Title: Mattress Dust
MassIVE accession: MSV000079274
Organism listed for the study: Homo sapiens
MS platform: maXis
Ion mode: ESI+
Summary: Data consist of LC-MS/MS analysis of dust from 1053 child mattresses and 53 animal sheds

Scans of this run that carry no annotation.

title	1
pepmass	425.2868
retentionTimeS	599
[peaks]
425.287   999

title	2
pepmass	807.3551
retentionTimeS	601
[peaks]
135.041   230
247.093   999
248.097   78
359.146   940
360.153   255
361.161   44
471.198   496
472.200   130
473.201   40
583.250   283
584.253   74
695.304   145
696.306   57
697.320   40
807.352   507

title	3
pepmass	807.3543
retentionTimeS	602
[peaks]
135.041   259
136.044   26
247.093   795
248.097   130
359.147   999
360.149   179
471.198   391
472.204   151
583.250   251
584.255   103
695.299   117
696.305   63
807.352   397

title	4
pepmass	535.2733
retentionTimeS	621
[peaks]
433.236   7
434.243   5
447.218   17
448.227   6
448.261   13
461.234   13
462.241   17
463.285   75
464.287   21
475.250   7
476.257   93
477.260   25
492.251   15
493.257   6
506.231   22
507.275   47
508.278   19
520.248   26
521.249   9
535.273   999

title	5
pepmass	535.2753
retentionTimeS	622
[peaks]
433.237   10
434.244   6
447.218   29
448.224   7
448.262   22
461.234   18
462.242   29
463.286   107
464.289   31
475.248   14
476.258   169
477.260   52
478.259   7
492.253   19
493.255   8
506.231   30
507.275   93
508.278   31
509.279   7
520.247   38
521.251   13
535.275   999

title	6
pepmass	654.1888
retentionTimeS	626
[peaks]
339.195   34
355.188   25
494.152   141
495.153   49
496.151   85
497.151   55
506.113   31
520.129   68
521.138   70
522.139   63
523.144   36
537.167   30
594.167   999
595.172   384
596.170   513
597.169   140
651.416   24
654.191   54

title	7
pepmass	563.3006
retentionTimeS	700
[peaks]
435.250   77
447.212   68
534.264   61
535.285   119
536.275   47
537.284   54
563.301   999
